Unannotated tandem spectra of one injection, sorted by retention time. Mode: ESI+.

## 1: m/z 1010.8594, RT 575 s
peak(264.2671, 481)
peak(574.5578, 1006)
peak(592.5634, 940)
peak(711.5931, 891)
peak(816.6970, 645)
peak(992.8403, 10000)
peak(993.8386, 584)
peak(1010.8458, 5200)

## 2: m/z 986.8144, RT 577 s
peak(239.2372, 107)
peak(285.2420, 300)
peak(313.2733, 1123)
peak(383.2717, 126)
peak(401.2892, 551)
peak(411.3107, 93)
peak(429.3150, 134)
peak(523.4727, 568)
peak(551.4973, 1440)
peak(569.5049, 117)
peak(713.5614, 99)
peak(887.7231, 420)
peak(926.6498, 138)
peak(986.8198, 10000)

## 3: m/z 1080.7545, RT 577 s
peak(184.0738, 575)
peak(886.7212, 10000)
peak(1045.8777, 8394)
peak(1063.8892, 3826)
peak(1080.7510, 3577)

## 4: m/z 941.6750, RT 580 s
peak(116.9688, 542)
peak(195.0366, 10000)
peak(941.6718, 7974)

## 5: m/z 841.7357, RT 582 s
peak(542.4224, 777)
peak(543.4379, 1919)
peak(544.4418, 3516)
peak(546.4545, 921)
peak(569.4542, 1478)
peak(570.4572, 3120)
peak(572.4716, 829)
peak(573.4841, 4756)
peak(574.4883, 10000)
peak(576.5034, 1104)
peak(599.4982, 879)
peak(600.5032, 2453)
peak(602.5192, 1911)
peak(824.6791, 3604)

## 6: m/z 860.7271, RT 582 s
peak(88.0777, 250)
peak(184.0737, 646)
peak(549.4821, 265)
peak(573.4869, 312)
peak(575.4987, 1177)
peak(601.5164, 6235)
peak(603.5314, 1840)
peak(675.6241, 880)
peak(843.6980, 432)
peak(860.7181, 10000)

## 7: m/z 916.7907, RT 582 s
peak(599.5012, 365)
peak(601.5159, 2605)
peak(603.5305, 3809)
peak(615.4944, 1021)
peak(617.5101, 9092)
peak(619.5257, 2491)
peak(881.7493, 690)
peak(899.7625, 3269)
peak(916.7874, 10000)

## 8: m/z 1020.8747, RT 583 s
peak(264.2683, 792)
peak(558.5566, 417)
peak(576.5675, 1387)
peak(602.5834, 437)
peak(1002.8629, 10000)
peak(1020.8725, 8423)

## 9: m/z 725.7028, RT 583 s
peak(339.2891, 2415)
peak(340.2920, 2196)
peak(425.3976, 2396)
peak(426.4008, 3291)
peak(690.6437, 10000)
peak(708.6546, 588)

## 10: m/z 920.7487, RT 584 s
peak(491.3696, 535)
peak(575.5015, 1351)
peak(601.5165, 2010)
peak(603.5328, 10000)
peak(605.5468, 1387)
peak(621.5380, 641)
peak(775.6652, 495)
peak(885.7863, 3357)
peak(903.7991, 1373)

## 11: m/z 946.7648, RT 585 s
peak(491.3702, 1143)
peak(493.3853, 797)
peak(501.3929, 496)
peak(503.4056, 575)
peak(599.5026, 523)
peak(601.5151, 1932)
peak(603.5317, 450)
peak(629.5496, 374)
peak(783.6440, 845)
peak(790.6509, 419)
peak(801.6821, 1210)
peak(888.7252, 375)
peak(911.7990, 673)
peak(946.7667, 10000)

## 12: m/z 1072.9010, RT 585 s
peak(264.2675, 514)
peak(610.5902, 480)
peak(628.5996, 1410)
peak(630.6119, 609)
peak(1054.8934, 10000)
peak(1072.9030, 6680)

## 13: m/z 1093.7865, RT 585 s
peak(195.0359, 2152)
peak(614.5895, 662)
peak(616.6057, 488)
peak(632.6022, 497)
peak(647.6135, 517)
peak(667.6371, 445)
peak(898.7167, 450)
peak(899.7291, 5195)
peak(994.7048, 576)
peak(1054.8893, 920)
peak(1058.8929, 10000)
peak(1075.9172, 5049)
peak(1076.9012, 4802)
peak(1093.7852, 4856)

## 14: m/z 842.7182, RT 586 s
peak(261.2215, 1218)
peak(263.2365, 979)
peak(337.2723, 1006)
peak(543.4377, 2112)
peak(545.4504, 10000)
peak(547.4672, 6802)
peak(571.4658, 9565)
peak(573.4814, 6841)
peak(597.4830, 3975)
peak(599.4966, 8271)
peak(601.5134, 2651)
peak(807.6799, 1880)
peak(825.6880, 8477)
peak(842.7130, 7866)

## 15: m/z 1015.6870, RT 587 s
peak(429.3210, 598)
peak(430.3193, 527)
peak(821.6591, 10000)
peak(1015.6837, 2257)

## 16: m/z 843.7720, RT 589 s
peak(545.4535, 6977)
peak(546.4563, 9833)
peak(547.4691, 4898)
peak(548.4725, 7520)
peak(571.4692, 5744)
peak(572.4718, 9499)
peak(573.4843, 4167)
peak(574.4872, 7483)
peak(597.4853, 2718)
peak(598.4885, 6151)
peak(599.5010, 2932)
peak(600.5034, 6606)
peak(602.5194, 2922)
peak(826.6938, 10000)

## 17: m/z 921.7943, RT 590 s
peak(578.5199, 205)
peak(601.5131, 279)
peak(602.5189, 527)
peak(603.5310, 714)
peak(604.5333, 1604)
peak(605.5418, 803)
peak(606.5468, 947)
peak(619.5267, 381)
peak(620.5294, 1096)
peak(621.5323, 1633)
peak(622.5344, 1472)
peak(886.7874, 952)
peak(904.7906, 699)
peak(921.7953, 10000)

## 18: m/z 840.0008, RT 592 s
peak(184.0733, 2777)
peak(505.4320, 2073)
peak(533.4373, 1742)
peak(552.5029, 1281)
peak(573.4737, 1405)
peak(578.5181, 2548)
peak(578.5391, 1282)
peak(579.5269, 9588)
peak(580.5197, 10000)
peak(599.5066, 3196)
peak(601.5126, 1850)
peak(603.5522, 1441)
peak(780.6011, 2576)
peak(822.7476, 2404)

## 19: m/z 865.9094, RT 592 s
peak(550.4988, 1965)
peak(551.5120, 1133)
peak(552.5109, 2608)
peak(566.5435, 1890)
peak(576.4871, 1341)
peak(577.5139, 1786)
peak(578.5242, 5388)
peak(591.4928, 1649)
peak(592.5051, 4042)
peak(604.5296, 4013)
peak(605.5437, 9316)
peak(606.5457, 10000)
peak(848.7338, 2895)
peak(848.7857, 6287)

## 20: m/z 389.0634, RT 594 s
peak(116.9684, 3054)
peak(195.0361, 10000)
peak(371.0538, 1709)
peak(389.0642, 518)

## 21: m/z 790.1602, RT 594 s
peak(184.0731, 4915)
peak(185.0777, 682)
peak(491.4064, 1609)
peak(493.4110, 575)
peak(493.4377, 946)
peak(517.4237, 1023)
peak(519.4391, 843)
peak(545.4436, 760)
peak(573.4883, 486)
peak(575.5015, 1471)
peak(577.5145, 545)
peak(601.5109, 1216)
peak(603.5253, 1038)
peak(605.5482, 10000)

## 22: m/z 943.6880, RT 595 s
peak(195.0353, 8735)
peak(547.4579, 363)
peak(573.5017, 405)
peak(601.5193, 553)
peak(602.5246, 467)
peak(603.5223, 381)
peak(604.5408, 762)
peak(630.5548, 407)
peak(632.5492, 354)
peak(644.5426, 618)
peak(861.6919, 496)
peak(926.7698, 665)
peak(943.6918, 10000)

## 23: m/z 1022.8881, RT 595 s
peak(195.0357, 865)
peak(264.2674, 811)
peak(586.5863, 492)
peak(604.5980, 1346)
peak(1004.8768, 10000)
peak(1022.8871, 4373)

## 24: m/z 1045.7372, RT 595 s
peak(116.9678, 555)
peak(195.0358, 10000)
peak(1004.8673, 546)
peak(1045.7257, 4416)

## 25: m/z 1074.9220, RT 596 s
peak(264.2681, 680)
peak(612.6039, 884)
peak(630.6144, 1873)
peak(1056.9058, 10000)
peak(1074.9126, 3525)

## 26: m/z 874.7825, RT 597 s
peak(100.1136, 1022)
peak(184.0736, 10000)
peak(185.0764, 1990)
peak(186.0786, 623)
peak(689.6413, 9850)
peak(871.9049, 870)

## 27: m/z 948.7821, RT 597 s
peak(465.3931, 278)
peak(491.3702, 833)
peak(493.3860, 1642)
peak(503.4087, 738)
peak(505.4220, 395)
peak(507.3649, 476)
peak(509.3827, 409)
peak(601.5172, 1328)
peak(603.5298, 1772)
peak(761.6476, 285)
peak(763.6646, 306)
peak(785.6616, 386)
peak(803.6953, 781)
peak(948.7802, 10000)

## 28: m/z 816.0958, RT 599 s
peak(184.0730, 10000)
peak(516.5155, 1017)
peak(519.4390, 573)
peak(547.4841, 479)
peak(549.4962, 600)
peak(798.7659, 967)

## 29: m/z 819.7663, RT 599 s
peak(519.4389, 3635)
peak(520.4417, 5596)
peak(521.4537, 5977)
peak(522.4564, 8291)
peak(545.4543, 2678)
peak(546.4575, 5093)
peak(547.4687, 6567)
peak(548.4714, 10000)
peak(573.4851, 4644)
peak(574.4875, 8711)
peak(575.4999, 2683)
peak(576.5034, 5854)
peak(602.5196, 5200)
peak(802.6964, 3335)

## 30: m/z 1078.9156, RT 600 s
peak(616.6013, 1230)
peak(632.6251, 711)
peak(633.6344, 1106)
peak(634.6176, 1733)
peak(650.6410, 1104)
peak(651.6398, 2784)
peak(652.6456, 2257)
peak(1060.9039, 10000)

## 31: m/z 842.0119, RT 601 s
peak(184.0728, 10000)
peak(543.4424, 1109)
peak(545.4527, 1956)
peak(547.4763, 1430)
peak(569.4650, 2161)
peak(571.4739, 2598)
peak(574.4847, 3880)
peak(575.5019, 3666)
peak(600.5302, 1165)
peak(601.5110, 1221)
peak(601.5397, 1166)
peak(824.7582, 2016)
peak(825.6901, 1562)
peak(842.0245, 4795)

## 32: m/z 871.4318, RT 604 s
peak(571.4681, 3215)
peak(572.4711, 3450)
peak(573.4810, 10000)
peak(574.4840, 7544)
peak(575.4982, 4185)
peak(576.5018, 4102)
peak(597.4839, 2761)
peak(598.4869, 3269)
peak(599.4973, 8062)
peak(600.5004, 6743)
peak(601.5152, 2024)
peak(602.5172, 2722)
peak(853.7217, 1888)
peak(854.7209, 7222)

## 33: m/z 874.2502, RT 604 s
peak(184.0742, 2673)
peak(573.4797, 3552)
peak(574.4853, 7767)
peak(575.4924, 10000)
peak(576.4963, 9714)
peak(577.5051, 3242)
peak(578.5087, 1749)
peak(598.4869, 1364)
peak(599.4953, 2910)
peak(600.4993, 4874)
peak(601.5053, 5924)
peak(602.5105, 6743)
peak(603.5215, 1425)
peak(856.7349, 7086)

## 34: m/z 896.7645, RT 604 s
peak(261.2215, 849)
peak(263.2369, 1234)
peak(337.2733, 1165)
peak(597.4814, 4204)
peak(599.4958, 10000)
peak(600.5286, 627)
peak(600.8959, 552)
peak(601.1022, 865)
peak(601.2933, 787)
peak(601.5089, 3455)
peak(861.7261, 1754)
peak(879.7316, 9058)
peak(893.8900, 778)
peak(896.7567, 5273)

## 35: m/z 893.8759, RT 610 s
peak(88.0760, 1210)
peak(263.2475, 1275)
peak(576.4973, 774)
peak(578.5147, 1392)
peak(585.4887, 912)
peak(587.4999, 10000)
peak(589.5162, 2272)
peak(594.5201, 688)
peak(599.5019, 7682)
peak(601.5096, 2034)
peak(602.5165, 890)
peak(620.5297, 904)
peak(876.7324, 1671)
peak(876.8088, 895)

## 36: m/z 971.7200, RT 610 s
peak(116.1116, 318)
peak(116.9699, 350)
peak(195.0348, 7852)
peak(575.5060, 393)
peak(601.5222, 483)
peak(625.5230, 383)
peak(846.5488, 795)
peak(872.6765, 637)
peak(872.7058, 1163)
peak(889.7108, 326)
peak(889.7445, 717)
peak(911.7124, 1183)
peak(971.7141, 10000)

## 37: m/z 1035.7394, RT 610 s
peak(195.0370, 10000)
peak(847.7582, 965)
peak(877.7003, 851)
peak(877.7301, 851)
peak(1018.7307, 564)
peak(1032.5908, 426)
peak(1035.7465, 6694)

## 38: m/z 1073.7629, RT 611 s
peak(116.9679, 577)
peak(195.0354, 10000)
peak(879.7361, 2348)
peak(1073.7678, 7960)

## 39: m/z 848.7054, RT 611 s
peak(547.4698, 2153)
peak(548.4727, 6060)
peak(549.4782, 7754)
peak(550.4873, 8027)
peak(551.4902, 7661)
peak(573.4849, 2556)
peak(574.4871, 7568)
peak(575.4919, 9683)
peak(576.5020, 9736)
peak(577.5052, 10000)
peak(601.5155, 1033)
peak(602.5192, 3970)
peak(603.5225, 5112)
peak(831.7283, 3501)

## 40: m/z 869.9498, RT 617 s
peak(184.0720, 10000)
peak(570.4443, 3182)
peak(571.4669, 3883)
peak(572.4732, 9564)
peak(573.4932, 7877)
peak(574.4874, 8284)
peak(598.4940, 5910)
peak(599.5096, 3264)
peak(601.4932, 1940)
peak(601.5182, 6335)
peak(602.5226, 4703)
peak(852.6972, 3162)
peak(852.7183, 3284)
peak(853.7402, 1947)

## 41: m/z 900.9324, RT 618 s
peak(263.2364, 620)
peak(264.2402, 470)
peak(339.2870, 422)
peak(599.4993, 3793)
peak(600.5020, 8302)
peak(601.5067, 10000)
peak(602.5164, 9655)
peak(603.5200, 9954)
peak(604.5360, 1695)
peak(605.5365, 1792)
peak(865.7496, 1289)
peak(883.7573, 9758)
peak(897.8961, 746)

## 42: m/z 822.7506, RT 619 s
peak(523.4682, 5669)
peak(549.4821, 10000)
peak(551.4996, 4321)
peak(577.5135, 6875)
peak(822.7451, 5352)

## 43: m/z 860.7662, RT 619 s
peak(263.2364, 715)
peak(561.4819, 9072)
peak(563.4971, 10000)
peak(573.4830, 2891)
peak(575.4969, 9302)
peak(577.5136, 889)
peak(587.4976, 8477)
peak(589.5128, 6416)
peak(601.5132, 7588)
peak(603.5286, 1052)
peak(825.7225, 493)
peak(843.7357, 2935)
peak(857.9971, 531)
peak(860.7581, 9033)

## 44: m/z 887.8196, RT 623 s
peak(574.4894, 450)
peak(587.4997, 4121)
peak(588.5034, 7737)
peak(589.5159, 5212)
peak(590.5189, 10000)
peak(592.5339, 515)
peak(599.4990, 1422)
peak(600.5032, 2865)
peak(601.5152, 3774)
peak(602.5192, 7758)
peak(604.5337, 512)
peak(616.5344, 495)
peak(852.7445, 474)
peak(870.7560, 4104)

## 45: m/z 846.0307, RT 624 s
peak(184.0735, 10000)
peak(547.4660, 4988)
peak(548.4611, 1389)
peak(548.4834, 3586)
peak(549.4757, 1672)
peak(549.4948, 2093)
peak(573.4869, 8053)
peak(574.4799, 3203)
peak(574.5037, 2500)
peak(575.4989, 7348)
peak(600.5031, 3201)
peak(661.6077, 1429)
peak(810.6878, 1368)
peak(828.7026, 1383)

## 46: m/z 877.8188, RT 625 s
peak(575.4982, 1507)
peak(576.5039, 5445)
peak(577.5080, 10000)
peak(578.5129, 9961)
peak(579.5228, 5845)
peak(580.5256, 4431)
peak(601.5115, 903)
peak(602.5197, 3494)
peak(603.5239, 7320)
peak(604.5273, 6878)
peak(605.5378, 2276)
peak(606.5410, 1930)
peak(860.7645, 2390)

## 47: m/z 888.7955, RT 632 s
peak(263.2370, 408)
peak(265.2528, 505)
peak(575.5009, 2273)
peak(587.5010, 774)
peak(589.5135, 10000)
peak(591.5286, 6035)
peak(601.5142, 6465)
peak(603.5292, 7163)
peak(615.5315, 1904)
peak(617.5472, 1175)
peak(871.7691, 2625)
peak(885.9436, 539)
peak(888.7913, 6948)

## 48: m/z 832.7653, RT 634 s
peak(533.4881, 832)
peak(535.5023, 10000)
peak(559.5057, 1359)
peak(561.5212, 4802)
peak(573.4845, 1925)
peak(575.5054, 693)
peak(587.5383, 980)
peak(815.7450, 1860)
peak(832.7681, 7104)

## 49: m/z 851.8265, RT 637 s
peak(550.4880, 455)
peak(551.5013, 3518)
peak(552.5046, 5703)
peak(577.5167, 6660)
peak(578.5185, 10000)

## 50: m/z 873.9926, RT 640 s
peak(184.0731, 4458)
peak(185.0764, 512)
peak(573.4821, 2576)
peak(574.4874, 4748)
peak(575.4985, 7339)
peak(576.5031, 10000)
peak(577.5163, 1620)
peak(578.5166, 676)
peak(599.4985, 1948)
peak(600.5035, 4631)
peak(601.5152, 3395)
peak(602.5187, 4956)
peak(603.5267, 588)
peak(856.7416, 3767)

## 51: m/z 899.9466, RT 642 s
peak(599.4980, 3464)
peak(600.5026, 6744)
peak(601.5142, 5664)
peak(602.5184, 10000)
peak(603.5302, 628)
peak(604.5319, 751)
peak(864.7437, 418)
peak(882.7548, 4435)

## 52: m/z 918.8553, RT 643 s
peak(59.0630, 4748)
peak(602.5179, 1135)
peak(603.5270, 2429)
peak(604.5326, 4265)
peak(605.5354, 4488)
peak(617.5452, 2252)
peak(618.5485, 7818)
peak(619.5532, 10000)
peak(620.5649, 969)
peak(621.5704, 1027)
peak(901.8022, 1239)
peak(907.7595, 598)
peak(915.8832, 427)

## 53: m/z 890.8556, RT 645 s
peak(265.2524, 546)
peak(575.5007, 1139)
peak(577.5153, 3477)
peak(589.5156, 2883)
peak(591.5280, 10000)
peak(593.5425, 1361)
peak(603.5286, 7769)
peak(605.5448, 2302)
peak(617.5456, 4050)
peak(619.5624, 582)
peak(873.7846, 1125)
peak(887.9501, 506)

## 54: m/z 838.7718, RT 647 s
peak(537.4849, 323)
peak(539.4926, 370)
peak(551.4982, 3079)
peak(564.4973, 560)
peak(565.5135, 6514)
peak(579.5247, 1210)
peak(593.5465, 282)
peak(838.7751, 10000)

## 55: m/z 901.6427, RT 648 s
peak(600.5051, 620)
peak(601.5161, 7710)
peak(602.5184, 10000)
peak(603.5320, 4836)
peak(604.5338, 6924)
peak(866.7622, 433)
peak(884.7724, 3037)

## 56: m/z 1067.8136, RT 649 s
peak(116.9685, 426)
peak(195.0363, 7974)
peak(872.7125, 727)
peak(873.7019, 5488)
peak(881.8342, 321)
peak(909.7812, 1118)
peak(1067.8058, 10000)

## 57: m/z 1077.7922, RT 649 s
peak(195.0362, 7178)
peak(217.0179, 549)
peak(882.7482, 297)
peak(883.7634, 7139)
peak(905.8321, 329)
peak(1077.7961, 10000)

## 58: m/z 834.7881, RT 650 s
peak(535.5038, 3503)
peak(537.5214, 10000)
peak(549.4854, 413)
peak(561.5192, 8057)
peak(563.5374, 3254)
peak(575.5030, 2710)
peak(577.5075, 509)
peak(589.5491, 912)
peak(817.7614, 1556)
peak(834.7837, 8481)

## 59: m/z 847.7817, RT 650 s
peak(184.0730, 980)
peak(547.4710, 1654)
peak(548.4757, 3815)
peak(549.4821, 2858)
peak(550.4875, 5960)
peak(573.4918, 3602)
peak(574.4886, 7049)
peak(575.4996, 4856)
peak(576.5031, 10000)
peak(578.5174, 1033)
peak(601.5119, 982)
peak(602.5218, 2687)
peak(662.6140, 5231)
peak(830.7392, 1641)

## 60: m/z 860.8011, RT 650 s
peak(561.5203, 5986)
peak(563.5359, 10000)
peak(575.4957, 1376)
peak(577.5141, 543)
peak(587.5353, 2815)
peak(589.5506, 1417)
peak(601.5131, 1801)
peak(843.7745, 2172)
peak(860.7957, 9307)

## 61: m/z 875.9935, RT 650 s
peak(575.5012, 5784)
peak(576.5046, 10000)
peak(577.5157, 4247)
peak(578.5193, 6804)
peak(601.5151, 3855)
peak(602.5198, 8257)
peak(603.5314, 1649)
peak(604.5342, 2659)
peak(858.7584, 1799)

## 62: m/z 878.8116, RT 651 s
peak(265.2527, 546)
peak(551.5016, 490)
peak(577.5131, 9854)
peak(578.5219, 2040)
peak(579.5273, 8413)
peak(604.5347, 1069)
peak(605.5436, 10000)
peak(607.5571, 415)
peak(861.7834, 724)
peak(875.9902, 582)
peak(878.8059, 5825)

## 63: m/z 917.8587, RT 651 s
peak(59.0630, 807)
peak(577.5180, 500)
peak(601.5167, 1270)
peak(602.5184, 2771)
peak(603.5297, 3535)
peak(604.5334, 5402)
peak(605.5419, 995)
peak(616.5344, 779)
peak(617.5477, 4886)
peak(618.5507, 10000)
peak(619.5638, 1374)
peak(620.5645, 2822)
peak(631.5629, 601)
peak(900.8040, 1068)

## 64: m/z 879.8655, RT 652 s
peak(577.5150, 7285)
peak(578.5177, 9814)
peak(579.5293, 6431)
peak(580.5324, 8462)
peak(605.5455, 7017)
peak(606.5486, 10000)
peak(862.7865, 573)
peak(876.9860, 432)

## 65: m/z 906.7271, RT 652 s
peak(578.5196, 834)
peak(579.5226, 782)
peak(603.5319, 3254)
peak(604.5335, 7764)
peak(605.5389, 9292)
peak(606.5475, 10000)
peak(607.5514, 9585)
peak(608.5674, 488)
peak(609.5676, 495)
peak(632.5653, 782)
peak(633.5707, 999)
peak(889.8063, 1184)
peak(903.9146, 551)

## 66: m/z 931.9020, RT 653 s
peak(601.5159, 614)
peak(602.5200, 1116)
peak(603.5308, 5537)
peak(604.5336, 7603)
peak(605.5471, 500)
peak(606.5493, 820)
peak(629.5474, 1086)
peak(630.5500, 2207)
peak(631.5608, 7305)
peak(632.5635, 10000)
peak(633.5828, 1003)
peak(634.5823, 2074)
peak(914.8194, 2178)
peak(928.8494, 528)

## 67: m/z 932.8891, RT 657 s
peak(601.5137, 475)
peak(602.5182, 1452)
peak(603.5281, 3284)
peak(604.5346, 5421)
peak(605.5385, 5421)
peak(606.5483, 490)
peak(607.5529, 503)
peak(630.5507, 1277)
peak(631.5596, 3926)
peak(632.5654, 8621)
peak(633.5695, 10000)
peak(634.5823, 1875)
peak(635.5847, 2077)
peak(915.8234, 1698)

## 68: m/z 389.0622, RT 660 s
peak(116.9688, 2898)
peak(134.9794, 443)
peak(195.0363, 10000)
peak(371.0531, 1957)
peak(389.0632, 619)

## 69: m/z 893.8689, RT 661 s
peak(577.5150, 3335)
peak(578.5192, 5575)
peak(579.5300, 408)
peak(580.5309, 781)
peak(591.5308, 4463)
peak(592.5350, 8472)
peak(593.5459, 5945)
peak(594.5498, 10000)
peak(605.5458, 3895)
peak(606.5497, 7681)
peak(619.5622, 3439)
peak(620.5660, 7206)
peak(876.8041, 448)

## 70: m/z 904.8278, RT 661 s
peak(265.2524, 668)
peak(577.5149, 1987)
peak(602.5190, 704)
peak(603.5275, 8364)
peak(604.5339, 4666)
peak(605.5409, 10000)
peak(606.5670, 865)
peak(607.1567, 666)
peak(607.5530, 1804)
peak(631.5615, 2098)
peak(887.7953, 1702)
peak(901.9227, 513)
peak(904.8182, 5615)

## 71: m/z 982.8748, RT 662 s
peak(100.1135, 241)
peak(577.5120, 162)
peak(599.4961, 1058)
peak(601.5148, 485)
peak(603.5270, 469)
peak(604.5371, 316)
peak(605.5393, 521)
peak(607.5527, 151)
peak(683.5906, 879)
peak(685.6075, 1906)
peak(687.6216, 237)
peak(788.6094, 200)
peak(965.8367, 1348)
peak(982.8708, 10000)

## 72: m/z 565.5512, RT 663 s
peak(116.9688, 622)
peak(195.0356, 3069)
peak(268.9504, 447)
peak(310.9968, 637)
peak(329.0041, 1489)
peak(371.0525, 10000)
peak(372.0532, 573)
peak(565.5441, 5674)

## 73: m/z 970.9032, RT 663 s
peak(573.4857, 415)
peak(599.4984, 2332)
peak(601.5145, 6048)
peak(603.5286, 443)
peak(615.5308, 585)
peak(629.5550, 897)
peak(657.5793, 578)
peak(671.5915, 7049)
peak(673.6094, 10000)
peak(685.6098, 532)
peak(953.8444, 3053)

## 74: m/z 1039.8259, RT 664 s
peak(116.9693, 609)
peak(184.0721, 421)
peak(195.0358, 10000)
peak(844.6674, 617)
peak(845.6792, 3291)
peak(881.7316, 641)
peak(881.7579, 1185)
peak(909.7801, 682)
peak(1039.8173, 8159)

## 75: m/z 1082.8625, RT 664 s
peak(116.9687, 459)
peak(195.0365, 10000)
peak(196.0402, 1077)

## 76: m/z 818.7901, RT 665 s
peak(184.0742, 1443)
peak(519.5099, 2404)
peak(521.4534, 336)
peak(521.5257, 5474)
peak(545.5276, 3447)
peak(547.4683, 864)
peak(547.5404, 2277)
peak(559.5395, 350)
peak(573.4873, 504)
peak(573.5572, 602)
peak(575.5832, 304)
peak(633.5806, 1360)
peak(760.5808, 1808)
peak(818.7905, 10000)

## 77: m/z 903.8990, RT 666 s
peak(265.2529, 587)
peak(339.2894, 402)
peak(601.5157, 1726)
peak(602.5192, 3047)
peak(603.5281, 8174)
peak(604.5315, 10000)
peak(605.5506, 1826)
peak(606.5469, 2864)
peak(630.5492, 401)
peak(886.7876, 2371)
peak(900.9149, 491)

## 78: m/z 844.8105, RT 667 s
peak(184.0730, 8520)
peak(545.5286, 3704)
peak(547.4681, 2156)
peak(547.5409, 10000)
peak(549.5562, 940)
peak(571.4688, 542)
peak(571.5394, 914)
peak(573.4845, 2628)
peak(573.5541, 3214)
peak(599.4967, 785)
peak(601.5167, 556)
peak(659.5836, 993)
peak(827.7098, 863)
peak(827.7804, 1510)

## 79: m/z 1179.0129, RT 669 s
peak(237.0818, 248)
peak(597.4882, 338)
peak(599.5011, 1310)
peak(601.5143, 1292)
peak(603.5301, 522)
peak(879.7322, 4475)
peak(881.7516, 3315)
peak(905.7522, 260)
peak(1162.0017, 293)
peak(1179.0148, 10000)

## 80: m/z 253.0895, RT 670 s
peak(59.0634, 4355)
peak(116.9687, 7773)
peak(134.9790, 627)
peak(195.0365, 10000)
peak(253.0899, 1016)

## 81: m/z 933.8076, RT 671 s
peak(576.5020, 727)
peak(578.5189, 648)
peak(603.5323, 3022)
peak(604.5362, 5285)
peak(605.5471, 2697)
peak(606.5508, 4412)
peak(631.5637, 2604)
peak(632.5673, 5216)
peak(633.5784, 6002)
peak(634.5817, 10000)
peak(635.5953, 570)
peak(636.5987, 1084)
peak(660.5983, 1325)
peak(916.8326, 852)

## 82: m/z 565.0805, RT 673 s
peak(195.0362, 2563)
peak(310.9970, 497)
peak(329.0073, 1436)
peak(371.0539, 10000)
peak(565.0793, 826)

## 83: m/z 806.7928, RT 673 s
peak(507.5088, 2407)
peak(533.5254, 7500)
peak(535.5402, 6372)
peak(561.5555, 1860)
peak(691.6474, 512)
peak(789.7707, 385)
peak(806.7900, 10000)

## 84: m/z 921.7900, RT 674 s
peak(576.5774, 644)
peak(577.5151, 2948)
peak(578.5176, 4132)
peak(592.5346, 1033)
peak(605.5450, 4137)
peak(606.5490, 7591)
peak(608.5662, 578)
peak(619.5598, 4295)
peak(620.5644, 8885)
peak(621.5754, 5686)
peak(622.5800, 10000)
peak(634.5765, 1136)
peak(647.5902, 2625)
peak(648.5964, 5308)

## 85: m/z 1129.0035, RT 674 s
peak(549.4833, 254)
peak(573.4843, 1194)
peak(575.5002, 2230)
peak(577.5154, 1276)
peak(599.5005, 545)
peak(601.5141, 1057)
peak(603.5299, 764)
peak(829.7193, 1547)
peak(831.7364, 566)
peak(837.7250, 159)
peak(855.7358, 3777)
peak(857.7501, 538)
peak(1111.9767, 467)
peak(1129.0013, 10000)

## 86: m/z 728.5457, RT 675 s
peak(264.2748, 198)
peak(292.2989, 246)
peak(339.2887, 4722)
peak(390.2743, 1786)
peak(390.2939, 225)
peak(462.2874, 363)
peak(464.3098, 237)
peak(587.5319, 688)
peak(710.5911, 253)
peak(728.5547, 10000)

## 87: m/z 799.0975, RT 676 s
peak(217.0183, 5918)
peak(411.0453, 10000)
peak(605.0691, 3274)
peak(799.1039, 1635)

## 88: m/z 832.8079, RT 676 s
peak(533.5255, 2450)
peak(535.5423, 7656)
peak(559.5427, 4990)
peak(561.5560, 2252)
peak(815.7855, 326)
peak(832.8071, 10000)

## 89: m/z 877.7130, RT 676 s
peak(576.5038, 866)
peak(577.5161, 6085)
peak(578.5195, 10000)
peak(579.5301, 460)
peak(580.5322, 534)
peak(603.5314, 3483)
peak(604.5352, 7010)
peak(860.7710, 581)

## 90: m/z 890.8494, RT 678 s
peak(575.5005, 1573)
peak(589.5517, 1299)
peak(591.5648, 10000)
peak(593.5818, 6465)
peak(603.5314, 1884)
peak(617.5825, 4268)
peak(619.5983, 1914)
peak(873.8210, 1665)
peak(890.8377, 3926)

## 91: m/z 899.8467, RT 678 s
peak(599.4990, 3405)
peak(600.5043, 6722)
peak(601.5150, 5064)
peak(602.5190, 10000)
peak(604.5333, 714)
peak(882.7553, 4724)

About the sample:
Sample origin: Mus musculus
Time: 36 weeks of age
Method: QTOF positive mode
Genotype: db/+ heterozygote
Material: sciatic nerve
Treatment: high-fat diet (54% kcal lard)
Strain: BKS (C57BLKS/J)
Study: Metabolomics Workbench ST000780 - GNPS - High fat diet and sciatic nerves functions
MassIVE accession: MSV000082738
